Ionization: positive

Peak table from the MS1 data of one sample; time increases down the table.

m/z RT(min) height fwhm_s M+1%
385.286 12.75 1.3e1 4 -
140.960 12.76 1.4e1 4 -
430.306 12.76 1.1e1 5 -
128.951 12.77 2.0e1 5 -
491.278 12.77 9.1e0 7 -
130.009 12.77 5.1e0 5 -
141.962 12.78 4.3e1 9 -
241.889 12.78 2.1e1 7 -
114.016 12.78 9.1e0 7 -
108.962 12.78 6.1e0 8 -
159.977 12.78 5.5e0 4 -
113.969 12.79 2.5e1 4 -
429.327 12.79 2.1e1 5 -
113.965 12.79 3.2e1 15 -
385.295 12.79 2.0e1 3 -
340.349 12.79 9.1e0 5 -
113.016 12.80 2.9e1 18 -
241.883 12.80 2.4e1 4 -
363.314 12.80 1.2e1 6 -
245.887 12.81 1.2e1 3 -
100.960 12.82 5.1e0 5 -
304.882 12.82 3.0e0 6 -
154.968 12.83 1.6e1 5 -
158.008 12.83 1.0e1 4 -
259.894 12.83 3.0e0 4 -
429.317 12.84 2.4e1 8 -
114.078 12.84 5.1e0 8 -
303.903 12.84 4.1e0 6 -
101.076 12.84 1.7e1 4 -
282.919 12.84 1.0e1 4 -
341.378 12.84 6.1e0 6 -
433.239 12.84 5.1e0 3 -
201.971 12.84 4.1e0 5 -
140.998 12.85 2.9e1 13 -
114.020 12.85 5.1e0 4 -
313.145 12.86 3.0e0 3 -
243.889 12.87 2.5e1 12 -
429.315 12.87 2.2e1 4 -
145.960 12.87 1.8e1 8 -
140.957 12.87 1.3e1 4 -
130.966 12.87 1.1e1 5 -
149.022 12.87 6.1e0 6 -
130.976 12.88 1.0e1 6 -
114.010 12.89 7.0e0 6 -
223.988 12.90 2.0e1 4 -
101.008 12.90 8.0e0 7 -
531.282 12.90 6.1e0 3 -
873.484 12.90 5.1e0 4 -
112.910 12.90 4.1e0 4 -
311.908 12.90 3.0e0 3 -
140.464 12.91 3.0e0 7 -
112.961 12.93 8.3e0 3 -
102.029 12.93 6.1e0 6 -
393.326 12.94 3.0e0 4 -
112.191 12.94 3.0e0 5 -
138.978 12.95 1.0e1 5 -
113.517 12.95 6.1e0 7 -
166.994 12.95 5.1e0 6 -
113.967 12.95 2.8e1 19 -
156.996 12.95 9.1e0 3 -
102.127 12.95 7.1e0 10 -
101.072 12.96 1.6e1 7 -
562.232 12.96 3.0e0 5 -
356.296 12.97 3.0e0 4 -
468.392 12.98 1.0e1 3 -
565.188 12.98 4.6e0 4 -
337.275 12.99 3.5e1 5 -
115.968 12.99 2.8e1 18 -
163.977 12.99 6.1e0 4 -
109.523 12.99 3.0e0 4 -
619.438 13.01 5.5e0 5 -
199.174 13.01 5.1e0 4 -
147.938 13.01 3.0e0 3 -
101.013 13.01 1.1e1 8 -
433.245 13.02 4.1e0 5 -
101.065 13.03 1.1e1 4 -
169.981 13.03 7.4e0 3 -
108.024 13.03 5.1e0 4 -
116.980 13.03 4.1e0 5 -
721.139 13.03 3.0e0 4 -
186.981 13.04 4.1e1 4 -
182.965 13.04 3.2e1 10 -
124.954 13.04 6.1e0 4 -
145.960 13.05 1.8e1 4 -
142.992 13.05 1.7e1 3 -
102.089 13.05 6.1e0 5 -
158.961 13.06 3.3e1 10 -
491.264 13.06 5.1e0 7 -
468.717 13.06 4.1e0 3 -
130.968 13.06 1.2e1 3 -
117.966 13.07 1.3e1 4 -
185.992 13.07 8.0e0 3 -
113.018 13.08 2.8e1 9 -
115.965 13.08 2.5e1 8 -
101.072 13.08 1.6e1 5 -
263.238 13.09 7.1e0 4 -
101.963 13.09 4.1e0 5 -
137.966 13.10 1.4e1 16 -
491.171 13.10 1.1e1 3 -
158.005 13.10 9.1e0 7 -
115.969 13.11 2.8e1 9 -
223.992 13.11 2.1e1 4 -
101.009 13.11 1.4e1 5 -
291.892 13.12 4.1e0 5 -
516.721 13.12 3.0e0 4 -
142.988 13.12 1.8e1 5 -
165.987 13.12 1.6e1 5 -
130.958 13.13 4.6e0 4 -
146.976 13.14 1.1e1 5 -
149.025 13.14 1.0e1 6 -
102.035 13.14 5.1e0 7 -
113.015 13.15 3.1e1 4 -
128.953 13.15 1.4e1 4 -
142.995 13.15 1.2e1 7 -
575.421 13.16 8.1e0 4 -
158.965 13.17 4.2e1 9 -
156.991 13.17 1.2e1 6 -
117.960 13.17 9.3e0 4 -
109.022 13.17 6.1e0 3 -
619.438 13.17 3.0e0 6 -
112.517 13.17 2.9e1 16 -
154.968 13.18 1.4e1 5 -
101.009 13.19 1.0e1 6 -
465.723 13.19 3.0e0 5 -
182.193 13.20 6.1e0 3 -
101.073 13.21 1.8e1 9 -
113.518 13.21 6.1e0 6 -
100.974 13.22 3.0e0 4 -
141.957 13.23 3.1e1 10 -
142.003 13.23 1.2e1 3 -
158.003 13.23 9.1e0 5 -
109.519 13.23 3.4e0 3 -
165.994 13.23 1.5e1 4 -
101.075 13.23 1.4e1 5 -
101.510 13.23 1.0e1 16 -
391.293 13.23 7.1e0 4 -
100.957 13.23 6.1e0 5 -
145.958 13.24 1.8e1 3 -
142.991 13.24 1.6e1 7 -
153.975 13.24 8.4e0 5 -
256.910 13.24 8.1e0 5 -
531.397 13.25 9.1e0 5 -
117.961 13.26 1.0e1 5 -
102.126 13.26 5.1e0 4 -
111.520 13.27 4.2e1 8 -
302.985 13.27 1.9e1 6 -
536.195 13.27 1.3e1 4 -
130.971 13.27 8.1e0 7 -
269.097 13.27 6.1e0 3 -
526.439 13.28 9.5e0 7 -
243.883 13.28 2.7e1 3 -
492.268 13.28 7.1e0 3 -
137.960 13.28 5.1e0 5 -
140.997 13.29 3.1e1 6 -
113.964 13.29 1.9e1 8 -
505.257 13.30 2.9e1 4 -
158.967 13.31 3.6e1 7 -
101.010 13.31 1.2e1 7 -
196.000 13.31 4.1e0 4 -
141.986 13.32 3.6e1 5 -
270.095 13.33 2.5e1 4 -
182.969 13.34 3.5e1 5 -
506.267 13.34 1.2e1 7 -
146.977 13.34 1.0e1 5 -
273.180 13.34 6.1e0 6 -
115.968 13.34 2.4e1 19 -
466.261 13.35 2.2e1 7 -
138.975 13.36 1.5e1 3 -
526.436 13.36 8.1e0 4 -
505.257 13.37 3.5e1 3 -
114.015 13.37 1.0e1 5 -
582.189 13.37 9.1e0 5 -
641.127 13.37 7.1e0 4 -
614.472 13.37 5.1e0 3 -
491.269 13.38 2.1e1 5 -
291.616 13.38 1.5e1 5 -
156.986 13.38 1.1e1 2 -
337.275 13.39 2.8e1 3 -
142.989 13.39 1.9e1 5 -
579.193 13.39 5.1e0 4 -
101.969 13.39 5.1e0 4 -
102.506 13.39 4.1e0 6 -
113.967 13.39 2.6e1 18 -
130.971 13.39 9.1e0 6 -
160.983 13.39 6.1e0 11 -
128.946 13.40 8.1e0 6 -
467.280 13.40 4.8e0 4 -
271.589 13.40 4.1e0 9 -
443.337 13.41 1.3e1 6 -
169.975 13.41 5.1e0 4 -
270.101 13.42 2.7e1 4 -
290.613 13.42 1.8e1 9 -
537.188 13.42 1.6e1 6 -
102.506 13.42 4.1e0 6 -
110.019 13.43 2.9e1 35 -
223.990 13.44 2.5e1 5 -
101.014 13.44 1.2e1 6 -
159.966 13.44 5.6e0 4 -
112.519 13.45 3.4e1 20 -
286.909 13.45 1.0e1 4 -
